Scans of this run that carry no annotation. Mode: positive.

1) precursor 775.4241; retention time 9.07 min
158.110 | 3; 169.132 | 3; 227.101 | 3; 232.130 | 3; 237.122 | 3; 301.203 | 3; 343.164 | 3; 420.055 | 3; 622.699 | 3; 651.273 | 4; 737.411 | 53; 738.414 | 31; 739.408 | 53; 740.410 | 24; 741.413 | 7; 742.412 | 4; 754.412 | 3; 756.342 | 3; 758.349 | 9; 759.358 | 4; 760.350 | 5; 760.497 | 3; 762.339 | 3; 768.383 | 3; 770.859 | 3; 771.500 | 4; 772.485 | 4; 773.388 | 100

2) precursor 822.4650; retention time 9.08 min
181.114 | 24; 196.084 | 30; 261.163 | 23; 280.112 | 26; 292.269 | 27; 321.171 | 24; 322.138 | 24; 329.195 | 30; 339.147 | 29; 367.280 | 26; 394.157 | 24; 430.909 | 23; 465.226 | 23; 469.317 | 27; 512.266 | 24; 530.290 | 45; 539.238 | 24; 620.317 | 24; 651.263 | 100; 652.279 | 35; 653.262 | 46; 654.256 | 33; 730.276 | 24; 741.450 | 41; 742.404 | 31; 776.385 | 42; 776.869 | 27; 818.576 | 34

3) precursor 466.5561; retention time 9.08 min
154.086 | 72; 219.078 | 73; 226.954 | 69; 238.052 | 69; 242.283 | 84; 243.279 | 56; 275.107 | 77; 329.242 | 61; 337.122 | 59; 362.202 | 88; 363.935 | 69; 382.836 | 70; 398.897 | 55; 398.960 | 58; 406.180 | 62; 416.278 | 100; 419.219 | 56; 420.745 | 97; 433.193 | 55; 451.370 | 66; 459.291 | 69; 463.296 | 62

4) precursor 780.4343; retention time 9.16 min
138.100 | 7; 201.130 | 8; 226.954 | 11; 231.123 | 7; 242.099 | 9; 249.083 | 8; 295.123 | 10; 319.853 | 8; 339.150 | 13; 435.246 | 11; 532.299 | 34; 565.247 | 16; 576.780 | 7; 651.265 | 25; 652.272 | 13; 653.259 | 12; 654.260 | 7; 686.356 | 15; 699.392 | 13; 708.376 | 9; 734.367 | 8; 740.410 | 10; 741.409 | 10; 742.424 | 28; 743.417 | 9; 744.417 | 9; 777.387 | 16; 778.400 | 100

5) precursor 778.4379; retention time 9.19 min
105.065 | 18; 280.105 | 19; 295.124 | 20; 295.213 | 21; 297.107 | 18; 339.147 | 27; 379.243 | 19; 488.276 | 25; 496.200 | 19; 513.190 | 19; 532.294 | 71; 532.357 | 32; 533.301 | 24; 602.279 | 20; 610.301 | 23; 633.261 | 19; 651.263 | 100; 653.268 | 51; 654.260 | 36; 700.394 | 19; 739.405 | 20; 742.430 | 42; 743.420 | 20; 764.418 | 20; 766.443 | 24; 767.876 | 19; 774.409 | 28; 776.293 | 19

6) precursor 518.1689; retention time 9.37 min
112.074 | 30; 113.018 | 34; 122.092 | 36; 133.823 | 30; 141.027 | 35; 141.070 | 34; 153.029 | 45; 156.056 | 80; 162.023 | 35; 167.998 | 47; 173.157 | 30; 191.039 | 30; 197.122 | 33; 214.122 | 68; 246.862 | 35; 318.122 | 31; 343.216 | 35; 355.255 | 35; 376.062 | 43; 377.060 | 55; 379.061 | 32; 380.092 | 33; 382.082 | 32; 428.184 | 34; 466.279 | 33; 482.131 | 41; 515.308 | 32; 516.145 | 100

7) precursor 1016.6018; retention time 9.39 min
165.026 | 42; 197.089 | 40; 216.919 | 50; 267.157 | 40; 275.197 | 50; 278.209 | 56; 334.187 | 41; 362.922 | 61; 458.055 | 41; 506.956 | 40; 622.888 | 45; 645.796 | 46; 648.413 | 41; 651.272 | 100; 652.262 | 86; 653.267 | 71; 707.280 | 43; 713.893 | 43; 738.437 | 49; 819.710 | 43; 861.443 | 40; 906.195 | 42; 934.719 | 44; 935.681 | 44; 980.562 | 51; 981.742 | 50; 982.559 | 46; 1013.300 | 93

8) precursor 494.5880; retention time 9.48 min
97.077 | 19; 116.068 | 16; 156.047 | 15; 195.126 | 20; 202.952 | 16; 226.947 | 100; 242.287 | 19; 253.146 | 17; 270.314 | 40; 288.918 | 40; 321.949 | 15; 331.207 | 16; 356.912 | 15; 357.152 | 20; 362.915 | 19; 401.390 | 16; 401.992 | 17; 420.872 | 19; 430.919 | 18; 436.281 | 17; 448.277 | 16; 460.409 | 16; 463.284 | 15; 471.701 | 17; 471.796 | 16; 478.512 | 17; 492.292 | 20; 492.555 | 27

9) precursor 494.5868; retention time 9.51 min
61.915 | 21; 155.062 | 20; 168.070 | 27; 214.152 | 26; 219.169 | 41; 222.135 | 19; 225.090 | 19; 226.946 | 100; 288.924 | 73; 292.906 | 20; 341.173 | 18; 349.762 | 22; 363.158 | 22; 385.962 | 23; 418.430 | 20; 432.308 | 28; 437.225 | 20; 449.335 | 20; 449.977 | 22; 465.772 | 24; 465.819 | 19; 478.447 | 20; 479.396 | 20; 489.779 | 21; 491.278 | 26; 492.174 | 52; 492.315 | 20; 492.788 | 25

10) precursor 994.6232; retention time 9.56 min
158.963 | 57; 161.138 | 43; 226.948 | 59; 264.167 | 44; 267.190 | 44; 319.202 | 44; 368.269 | 49; 372.145 | 43; 379.174 | 43; 583.241 | 48; 607.280 | 68; 697.394 | 49; 700.405 | 52; 743.465 | 66; 783.430 | 43; 880.486 | 65; 894.491 | 50; 914.742 | 43; 930.516 | 74; 932.537 | 43; 958.550 | 63; 972.790 | 46; 975.542 | 48; 976.575 | 100; 977.561 | 94; 978.575 | 84; 992.460 | 50; 992.535 | 66

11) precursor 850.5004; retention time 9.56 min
150.088 | 37; 193.088 | 39; 200.958 | 39; 201.130 | 40; 207.115 | 48; 226.955 | 70; 295.124 | 42; 333.229 | 41; 362.926 | 48; 383.265 | 44; 462.175 | 35; 466.541 | 39; 495.195 | 36; 522.584 | 40; 553.295 | 37; 554.299 | 36; 566.885 | 35; 621.365 | 39; 622.387 | 38; 694.377 | 54; 718.461 | 37; 778.685 | 35; 785.403 | 41; 804.452 | 40; 806.414 | 100; 832.457 | 67; 833.435 | 45; 846.477 | 44

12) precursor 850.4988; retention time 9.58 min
226.979 | 51; 244.918 | 36; 288.079 | 39; 362.930 | 63; 551.257 | 41; 552.305 | 70; 604.308 | 36; 604.352 | 40; 623.594 | 38; 651.269 | 47; 652.266 | 52; 653.242 | 39; 694.386 | 84; 695.390 | 43; 720.372 | 39; 753.403 | 72; 770.458 | 37; 788.436 | 40; 794.396 | 56; 806.433 | 100; 807.440 | 79; 808.435 | 68; 821.427 | 48; 832.450 | 81; 833.446 | 49; 834.441 | 70; 835.887 | 57; 847.452 | 53

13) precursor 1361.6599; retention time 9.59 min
158.960 | 65; 205.164 | 69; 226.948 | 77; 242.922 | 66; 288.941 | 71; 333.206 | 63; 362.931 | 100; 443.201 | 55; 600.829 | 74; 607.286 | 71; 660.317 | 60; 694.545 | 66; 696.329 | 55; 733.338 | 58; 814.590 | 66; 827.736 | 60; 905.297 | 63; 931.054 | 80; 1016.715 | 58; 1020.018 | 69; 1079.748 | 91; 1176.659 | 65; 1192.607 | 55; 1267.568 | 58; 1274.678 | 60; 1312.833 | 75; 1325.638 | 77; 1327.469 | 60

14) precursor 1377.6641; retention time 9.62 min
106.952 | 10; 158.959 | 9; 187.033 | 9; 336.921 | 11; 378.894 | 9; 380.200 | 9; 514.282 | 11; 519.086 | 12; 530.237 | 10; 651.254 | 12; 669.286 | 9; 696.775 | 9; 733.173 | 10; 733.351 | 12; 747.312 | 11; 861.782 | 10; 894.401 | 10; 910.568 | 10; 944.456 | 9; 1083.675 | 9; 1087.439 | 9; 1211.014 | 9; 1253.343 | 9; 1335.639 | 9; 1339.619 | 11; 1361.615 | 9; 1363.761 | 11; 1375.583 | 100

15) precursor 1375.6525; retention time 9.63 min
180.097 | 51; 203.965 | 57; 211.055 | 68; 227.954 | 78; 249.184 | 55; 506.288 | 67; 642.295 | 51; 644.258 | 67; 644.304 | 64; 661.375 | 59; 710.262 | 54; 838.414 | 51; 844.204 | 61; 858.734 | 58; 927.564 | 58; 994.529 | 50; 1210.438 | 53; 1227.240 | 55; 1272.985 | 57; 1293.869 | 50; 1324.496 | 51; 1340.635 | 100; 1343.601 | 57; 1348.719 | 54; 1360.131 | 55; 1361.643 | 53; 1370.124 | 72; 1373.903 | 51

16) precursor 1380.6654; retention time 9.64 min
226.958 | 7; 271.105 | 7; 299.155 | 8; 341.135 | 7; 477.210 | 7; 536.206 | 12; 572.309 | 7; 608.285 | 9; 628.287 | 8; 628.833 | 8; 639.312 | 8; 640.299 | 8; 651.267 | 9; 652.254 | 8; 658.277 | 7; 691.290 | 8; 712.162 | 7; 865.718 | 7; 949.563 | 8; 1308.313 | 7; 1340.637 | 10; 1343.629 | 13; 1344.621 | 16; 1346.637 | 11; 1375.587 | 44; 1376.584 | 80; 1377.592 | 100; 1378.609 | 81

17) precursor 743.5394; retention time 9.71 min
191.097 | 71; 226.953 | 90; 260.138 | 63; 265.965 | 79; 435.994 | 84; 447.089 | 63; 521.747 | 70; 524.610 | 69; 536.719 | 100; 537.903 | 81; 605.355 | 74; 608.881 | 69; 615.810 | 76; 623.231 | 66; 630.077 | 86; 668.468 | 69; 670.281 | 86; 692.338 | 69; 708.421 | 66; 712.354 | 66; 716.354 | 79; 721.349 | 73; 726.345 | 84; 731.164 | 64; 732.812 | 63; 736.292 | 86; 740.423 | 66; 741.355 | 80

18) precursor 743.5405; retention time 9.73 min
129.009 | 31; 135.122 | 29; 140.074 | 33; 158.960 | 29; 186.122 | 29; 190.069 | 35; 197.033 | 31; 197.103 | 31; 203.060 | 32; 224.968 | 35; 226.951 | 100; 263.132 | 30; 392.863 | 30; 403.234 | 33; 407.224 | 33; 624.211 | 37; 631.447 | 35; 651.138 | 32; 658.426 | 36; 676.473 | 33; 700.247 | 47; 714.800 | 32; 730.320 | 31; 737.334 | 55; 739.931 | 33; 740.363 | 63; 741.436 | 45; 741.567 | 30

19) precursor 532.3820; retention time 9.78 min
89.060 | 55; 221.134 | 50; 226.946 | 53; 228.949 | 64; 245.043 | 50; 276.142 | 66; 288.929 | 53; 289.076 | 48; 291.158 | 46; 337.770 | 54; 395.236 | 47; 431.733 | 57; 453.777 | 77; 463.772 | 48; 466.331 | 53; 487.773 | 49; 491.027 | 51; 497.429 | 55; 516.297 | 60; 521.371 | 54; 521.869 | 48; 523.142 | 57; 528.804 | 56; 529.315 | 100; 529.815 | 60; 529.878 | 88; 530.364 | 48; 530.390 | 74

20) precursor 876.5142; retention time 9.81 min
116.072 | 74; 200.957 | 67; 226.065 | 80; 226.944 | 99; 243.934 | 71; 247.112 | 61; 249.049 | 65; 256.122 | 90; 260.122 | 65; 280.898 | 61; 283.087 | 61; 302.219 | 65; 336.932 | 65; 345.002 | 65; 362.921 | 64; 385.887 | 65; 400.807 | 83; 450.698 | 84; 465.223 | 74; 500.189 | 68; 548.666 | 68; 557.235 | 87; 561.349 | 84; 656.364 | 72; 858.606 | 71; 860.443 | 94; 874.463 | 78; 874.583 | 100

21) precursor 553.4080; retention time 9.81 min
121.091 | 30; 125.094 | 23; 129.987 | 34; 139.025 | 27; 149.927 | 28; 201.000 | 24; 205.012 | 26; 223.064 | 24; 226.942 | 25; 234.085 | 22; 270.099 | 22; 282.900 | 23; 291.147 | 31; 376.047 | 22; 378.072 | 22; 390.333 | 27; 412.019 | 31; 417.143 | 27; 420.357 | 24; 434.250 | 23; 457.377 | 29; 467.138 | 27; 520.515 | 23; 543.397 | 28; 550.353 | 32; 550.629 | 27; 551.191 | 24; 551.348 | 100

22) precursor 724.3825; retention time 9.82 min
116.070 | 37; 184.091 | 25; 226.954 | 18; 245.117 | 16; 313.185 | 18; 330.121 | 18; 439.713 | 17; 458.489 | 17; 487.205 | 19; 507.748 | 17; 538.273 | 18; 575.776 | 17; 579.804 | 19; 598.273 | 19; 598.770 | 26; 705.335 | 100; 705.836 | 82; 706.340 | 91; 706.835 | 36; 707.332 | 23; 707.835 | 19; 708.345 | 22; 714.340 | 29; 715.344 | 20; 716.332 | 23; 716.849 | 25; 721.415 | 21; 722.462 | 26

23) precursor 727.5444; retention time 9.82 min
179.105 | 39; 184.102 | 26; 215.137 | 29; 217.123 | 35; 259.134 | 28; 271.154 | 33; 302.129 | 47; 316.671 | 31; 330.131 | 29; 330.175 | 33; 438.178 | 28; 439.216 | 27; 598.270 | 34; 599.274 | 48; 607.790 | 29; 677.679 | 28; 689.835 | 28; 690.339 | 29; 690.814 | 47; 705.364 | 31; 705.841 | 47; 706.333 | 100; 706.843 | 69; 707.330 | 62; 707.836 | 34; 709.795 | 28; 715.846 | 28; 716.327 | 29

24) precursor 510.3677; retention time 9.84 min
155.930 | 7; 212.155 | 9; 219.125 | 10; 232.289 | 9; 254.132 | 9; 263.193 | 7; 283.227 | 6; 286.833 | 8; 297.274 | 6; 319.290 | 6; 371.162 | 7; 373.708 | 9; 387.276 | 7; 397.225 | 6; 417.216 | 7; 423.177 | 6; 442.856 | 7; 448.925 | 8; 475.359 | 7; 487.156 | 7; 491.440 | 6; 499.356 | 9; 507.214 | 6; 507.293 | 9; 507.325 | 10; 508.362 | 8; 508.443 | 8; 508.580 | 100

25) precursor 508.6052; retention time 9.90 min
111.115 | 72; 127.030 | 64; 166.171 | 78; 184.886 | 72; 186.089 | 59; 186.965 | 59; 198.079 | 70; 202.028 | 67; 226.947 | 55; 239.242 | 55; 284.328 | 59; 306.909 | 58; 330.790 | 61; 336.929 | 73; 351.704 | 72; 363.191 | 70; 371.163 | 70; 417.371 | 69; 435.230 | 64; 437.233 | 75; 442.158 | 86; 461.191 | 56; 469.330 | 56; 481.258 | 87; 505.335 | 55; 506.261 | 77; 506.343 | 100; 506.415 | 39

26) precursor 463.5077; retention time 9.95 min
95.085 | 54; 111.115 | 44; 123.115 | 59; 125.132 | 100; 137.134 | 41; 151.143 | 48; 156.079 | 43; 158.965 | 48; 179.191 | 42; 185.186 | 47; 186.089 | 54; 213.223 | 63; 239.266 | 39; 242.290 | 52; 276.847 | 43; 305.060 | 58; 325.074 | 45; 329.239 | 84; 342.891 | 60; 348.367 | 45; 378.169 | 40; 393.213 | 51; 427.154 | 40; 445.468 | 76; 447.438 | 43; 460.294 | 48; 461.152 | 39; 461.289 | 41

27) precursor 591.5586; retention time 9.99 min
175.151 | 56; 181.106 | 51; 184.886 | 78; 184.908 | 51; 221.009 | 71; 243.176 | 67; 245.067 | 54; 247.206 | 84; 252.871 | 64; 273.239 | 67; 286.311 | 55; 311.289 | 58; 362.923 | 58; 404.105 | 54; 404.225 | 71; 417.347 | 55; 450.398 | 58; 454.836 | 61; 459.457 | 56; 478.873 | 83; 509.185 | 55; 525.293 | 100; 532.554 | 64; 535.469 | 62; 558.707 | 56; 577.473 | 54; 589.381 | 52; 589.429 | 91

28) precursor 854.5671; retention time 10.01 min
110.059 | 16; 110.081 | 17; 130.040 | 15; 154.050 | 17; 158.964 | 21; 161.016 | 15; 175.114 | 22; 226.947 | 48; 264.286 | 15; 276.155 | 15; 292.260 | 100; 296.195 | 16; 333.191 | 16; 344.179 | 19; 392.312 | 23; 452.352 | 27; 528.438 | 18; 579.244 | 15; 579.415 | 17; 621.404 | 21; 769.519 | 19; 777.247 | 17; 786.538 | 21; 804.487 | 21; 836.518 | 19; 837.516 | 32; 852.480 | 21; 852.608 | 19

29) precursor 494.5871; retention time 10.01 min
177.954 | 19; 200.994 | 28; 226.953 | 100; 229.800 | 23; 268.307 | 23; 268.973 | 19; 273.068 | 25; 287.961 | 22; 288.917 | 18; 292.844 | 22; 296.809 | 20; 345.077 | 28; 353.247 | 31; 356.896 | 19; 376.075 | 22; 378.832 | 23; 385.219 | 22; 437.238 | 32; 440.373 | 21; 450.129 | 23; 459.452 | 24; 477.676 | 21; 482.845 | 30; 491.256 | 19; 492.488 | 21; 492.546 | 53

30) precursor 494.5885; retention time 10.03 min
226.751 | 25; 226.951 | 100; 240.272 | 24; 242.244 | 22; 270.113 | 21; 288.231 | 23; 288.918 | 42; 293.322 | 25; 294.943 | 30; 314.798 | 21; 336.820 | 25; 362.920 | 31; 385.165 | 25; 417.234 | 23; 424.383 | 22; 424.896 | 31; 427.328 | 23; 430.914 | 29; 450.184 | 23; 451.778 | 24; 452.243 | 22; 463.284 | 23; 479.349 | 25; 491.300 | 27; 491.429 | 34; 492.293 | 72; 492.439 | 23; 492.546 | 57

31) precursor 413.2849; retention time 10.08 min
134.095 | 20; 148.959 | 25; 158.967 | 20; 211.043 | 32; 229.106 | 24; 231.093 | 26; 242.069 | 21; 249.826 | 25; 301.142 | 22; 302.144 | 22; 326.899 | 22; 341.231 | 21; 346.190 | 26; 349.710 | 20; 369.714 | 24; 370.997 | 27; 371.157 | 43; 377.133 | 19; 380.095 | 19; 403.161 | 19; 410.387 | 21; 410.468 | 100; 410.770 | 22; 411.195 | 28; 411.320 | 30; 411.347 | 38; 411.407 | 20; 411.475 | 44

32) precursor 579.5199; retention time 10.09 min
108.075 | 36; 121.095 | 36; 138.090 | 33; 143.079 | 34; 155.002 | 34; 226.953 | 32; 240.910 | 37; 240.956 | 32; 263.869 | 32; 264.276 | 41; 265.958 | 32; 280.135 | 36; 282.321 | 42; 306.895 | 34; 320.857 | 33; 432.071 | 34; 439.808 | 32; 442.875 | 31; 491.401 | 36; 547.436 | 36; 557.033 | 38; 559.483 | 34; 576.342 | 36; 576.506 | 38; 576.850 | 32; 577.352 | 36; 577.419 | 35; 577.477 | 100

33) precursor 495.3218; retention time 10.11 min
135.115 | 48; 153.053 | 39; 158.962 | 100; 166.053 | 38; 226.951 | 87; 227.948 | 38; 232.951 | 49; 244.285 | 40; 288.918 | 99; 289.282 | 42; 293.982 | 42; 308.322 | 45; 321.884 | 38; 333.187 | 49; 334.794 | 37; 362.914 | 56; 364.379 | 44; 382.076 | 39; 413.263 | 70; 415.270 | 44; 428.854 | 38; 441.300 | 48; 449.039 | 41; 461.998 | 40; 466.385 | 59; 473.812 | 39; 490.823 | 48; 493.435 | 41

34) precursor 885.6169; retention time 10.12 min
143.937 | 2; 226.950 | 3; 265.964 | 2; 301.133 | 4; 346.230 | 2; 362.927 | 4; 400.875 | 3; 412.243 | 2; 413.266 | 32; 414.266 | 10; 415.268 | 6; 420.202 | 2; 436.135 | 3; 494.564 | 15; 495.298 | 100; 495.567 | 12; 496.302 | 35; 496.584 | 4; 497.305 | 9; 498.895 | 3; 548.297 | 2; 575.266 | 4; 736.409 | 2; 811.529 | 2; 827.549 | 2; 847.421 | 4; 852.481 | 2; 882.606 | 3

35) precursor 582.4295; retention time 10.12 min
70.920 | 38; 173.146 | 29; 175.029 | 28; 202.957 | 26; 226.949 | 27; 242.925 | 32; 243.164 | 30; 284.270 | 31; 289.143 | 27; 308.895 | 49; 310.903 | 30; 338.267 | 35; 345.350 | 31; 359.249 | 31; 362.171 | 26; 374.886 | 29; 378.893 | 28; 430.930 | 36; 436.683 | 29; 446.895 | 27; 517.448 | 30; 524.418 | 28; 548.358 | 33; 548.838 | 26; 579.337 | 33; 579.492 | 100; 580.371 | 29; 580.499 | 83

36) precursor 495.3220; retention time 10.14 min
96.083 | 33; 108.081 | 35; 109.087 | 27; 158.959 | 33; 184.895 | 33; 226.951 | 100; 228.950 | 27; 232.800 | 32; 253.048 | 33; 284.791 | 32; 289.266 | 35; 318.797 | 35; 319.796 | 28; 332.171 | 31; 362.929 | 35; 381.086 | 30; 411.945 | 28; 413.269 | 29; 414.266 | 29; 443.096 | 37; 452.469 | 55; 464.398 | 30; 489.810 | 29; 493.229 | 46; 493.269 | 34; 493.321 | 30; 493.417 | 73; 493.558 | 47

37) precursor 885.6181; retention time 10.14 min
220.087 | 10; 236.091 | 10; 265.968 | 10; 282.104 | 10; 304.129 | 9; 305.208 | 11; 407.088 | 10; 410.484 | 10; 413.266 | 56; 414.219 | 11; 414.274 | 11; 453.026 | 10; 494.296 | 9; 494.422 | 11; 494.564 | 57; 495.300 | 100; 495.564 | 21; 496.305 | 57; 496.571 | 15; 497.309 | 10; 533.409 | 10; 588.299 | 9; 594.290 | 10; 717.543 | 11; 809.529 | 11; 827.544 | 21; 871.903 | 11; 883.623 | 12

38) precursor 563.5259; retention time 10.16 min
154.015 | 49; 156.986 | 53; 158.970 | 100; 173.080 | 63; 185.014 | 46; 196.037 | 43; 196.061 | 43; 226.947 | 84; 227.114 | 51; 262.091 | 45; 268.304 | 46; 284.218 | 52; 317.721 | 46; 356.831 | 53; 362.923 | 59; 377.200 | 47; 393.254 | 43; 425.885 | 56; 430.904 | 68; 459.651 | 47; 493.410 | 46; 497.266 | 45; 527.446 | 44; 528.210 | 68; 547.331 | 44; 560.565 | 45; 561.337 | 45; 561.389 | 95

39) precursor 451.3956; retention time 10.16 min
187.153 | 18; 200.203 | 18; 219.129 | 20; 226.951 | 13; 261.129 | 24; 272.204 | 20; 385.186 | 17; 413.266 | 100; 414.258 | 34; 420.020 | 17; 448.366 | 18; 449.290 | 19

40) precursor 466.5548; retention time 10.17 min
111.052 | 73; 135.000 | 61; 140.152 | 76; 151.080 | 71; 156.075 | 97; 165.170 | 64; 171.058 | 68; 183.215 | 68; 184.081 | 82; 209.068 | 61; 226.949 | 63; 265.998 | 66; 285.138 | 69; 302.899 | 74; 364.392 | 66; 368.396 | 84; 376.404 | 68; 383.223 | 76; 390.795 | 73; 393.408 | 100; 399.210 | 64; 432.044 | 64; 446.472 | 82; 463.324 | 64; 463.480 | 71; 463.767 | 98; 464.223 | 69; 464.742 | 74

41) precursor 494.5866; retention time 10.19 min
158.963 | 39; 171.061 | 28; 184.886 | 27; 226.949 | 68; 241.120 | 27; 254.281 | 38; 271.331 | 30; 290.798 | 30; 298.164 | 27; 300.230 | 28; 310.910 | 36; 358.662 | 28; 360.315 | 28; 362.331 | 30; 371.151 | 30; 373.716 | 30; 384.840 | 34; 397.702 | 34; 408.780 | 30; 425.379 | 47; 427.290 | 31; 447.232 | 31; 447.775 | 38; 451.467 | 28; 457.259 | 49; 476.737 | 33; 492.293 | 35; 492.547 | 100

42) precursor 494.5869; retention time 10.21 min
121.102 | 68; 158.964 | 63; 159.075 | 70; 159.980 | 100; 188.801 | 67; 223.838 | 83; 226.953 | 73; 240.175 | 78; 257.091 | 77; 260.781 | 65; 288.916 | 80; 294.932 | 78; 360.322 | 68; 378.789 | 60; 424.903 | 72; 425.132 | 70; 425.358 | 63; 428.735 | 78; 429.275 | 62; 443.443 | 67; 447.758 | 65; 453.339 | 80; 461.469 | 62; 463.776 | 72; 470.802 | 62; 479.443 | 77; 491.030 | 73; 491.304 | 70

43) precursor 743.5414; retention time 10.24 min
116.072 | 86; 200.949 | 81; 214.149 | 71; 232.199 | 86; 265.954 | 73; 266.936 | 86; 267.971 | 66; 313.139 | 71; 333.187 | 73; 362.850 | 73; 371.170 | 88; 393.048 | 68; 444.891 | 85; 444.937 | 85; 533.312 | 76; 536.802 | 71; 551.285 | 88; 562.331 | 76; 631.417 | 93; 705.450 | 80; 719.912 | 69; 724.351 | 88; 727.424 | 76; 729.836 | 69; 730.336 | 100; 730.879 | 76; 738.329 | 92; 741.483 | 92

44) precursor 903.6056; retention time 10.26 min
92.939 | 12; 226.950 | 38; 259.135 | 13; 294.926 | 10; 362.923 | 16; 384.333 | 10; 424.842 | 12; 447.165 | 10; 452.212 | 10; 459.222 | 22; 515.244 | 34; 517.239 | 11; 531.237 | 15; 547.259 | 13; 559.228 | 10; 563.501 | 11; 575.263 | 63; 576.270 | 23; 591.251 | 14; 634.881 | 11; 651.270 | 14; 661.303 | 100; 662.305 | 38; 663.311 | 24; 702.859 | 20; 871.551 | 11; 873.566 | 12; 886.551 | 12

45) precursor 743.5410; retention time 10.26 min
175.035 | 58; 194.102 | 48; 200.960 | 46; 226.950 | 63; 240.182 | 38; 310.924 | 45; 345.694 | 47; 359.133 | 39; 376.828 | 51; 388.272 | 41; 430.910 | 58; 467.203 | 37; 474.098 | 44; 474.957 | 42; 491.269 | 39; 498.935 | 38; 531.356 | 39; 541.525 | 48; 563.497 | 40; 589.347 | 41; 598.266 | 43; 674.011 | 46; 707.814 | 50; 724.769 | 46; 736.875 | 48; 741.198 | 39; 741.465 | 57; 741.500 | 100

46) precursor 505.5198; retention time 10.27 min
184.884 | 100; 200.098 | 49; 217.990 | 45; 256.275 | 44; 256.313 | 44; 257.264 | 37; 266.286 | 41; 272.181 | 37; 287.086 | 54; 288.924 | 38; 299.110 | 45; 313.245 | 48; 320.863 | 73; 341.180 | 37; 369.079 | 40; 385.219 | 48; 390.251 | 39; 427.273 | 40; 428.286 | 47; 455.471 | 37; 461.277 | 43; 463.249 | 39; 473.466 | 37; 475.304 | 57; 502.382 | 39; 503.286 | 38; 503.474 | 68; 503.801 | 45

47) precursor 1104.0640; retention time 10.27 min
226.951 | 4; 430.906 | 2; 527.274 | 4; 563.499 | 100; 564.502 | 53; 565.506 | 10; 566.521 | 2

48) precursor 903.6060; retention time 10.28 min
166.084 | 12; 226.951 | 100; 288.927 | 14; 362.918 | 23; 421.239 | 16; 459.210 | 16; 515.243 | 29; 517.257 | 20; 520.240 | 15; 547.274 | 20; 559.231 | 12; 563.498 | 38; 566.885 | 19; 575.265 | 79; 576.266 | 29; 591.260 | 31; 593.253 | 13; 595.295 | 16; 634.877 | 21; 661.301 | 58; 662.305 | 34; 702.871 | 20; 703.861 | 14; 736.297 | 13; 770.839 | 24; 838.826 | 31; 871.547 | 14; 884.494 | 15

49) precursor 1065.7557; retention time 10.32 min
226.950 | 21; 242.923 | 11; 249.056 | 9; 321.000 | 8; 328.139 | 10; 328.208 | 8; 369.179 | 9; 484.412 | 10; 522.597 | 100; 523.601 | 40; 523.679 | 10; 524.081 | 9; 524.601 | 13; 595.816 | 9; 639.299 | 8; 660.363 | 8; 666.392 | 10; 677.408 | 10; 723.388 | 9; 793.440 | 8; 820.486 | 9; 835.502 | 8; 861.496 | 12; 864.778 | 10; 964.623 | 23; 985.195 | 9; 1062.566 | 10; 1063.687 | 12

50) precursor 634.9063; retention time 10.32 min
90.975 | 10; 107.086 | 11; 135.118 | 7; 158.962 | 8; 211.133 | 10; 226.951 | 20; 243.177 | 12; 276.890 | 8; 284.906 | 8; 286.130 | 8; 362.924 | 25; 371.159 | 8; 407.651 | 8; 419.420 | 8; 420.403 | 8; 430.915 | 26; 432.929 | 10; 439.151 | 10; 458.316 | 10; 517.510 | 9; 563.500 | 100; 564.503 | 59; 565.510 | 33; 566.370 | 8; 569.317 | 16; 579.297 | 8; 618.486 | 10; 632.639 | 11

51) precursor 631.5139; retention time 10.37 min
158.960 | 12; 184.883 | 4; 226.951 | 27; 229.031 | 4; 247.213 | 4; 349.185 | 4; 362.926 | 8; 369.167 | 5; 418.865 | 5; 430.915 | 6; 432.026 | 4; 454.081 | 6; 461.213 | 5; 492.810 | 5; 532.302 | 4; 540.247 | 4; 563.287 | 7; 563.499 | 100; 564.501 | 49; 565.508 | 18; 566.501 | 6; 598.894 | 4; 617.412 | 4; 625.883 | 5; 628.526 | 4; 628.769 | 4; 629.305 | 4; 629.341 | 4

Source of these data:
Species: Cyanobacteria
MS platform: maXis
Preparation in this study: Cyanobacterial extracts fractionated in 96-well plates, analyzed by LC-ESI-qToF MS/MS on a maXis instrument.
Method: LC-ESI-qToF MS/MS, maXis
Study: Cyanobacteria
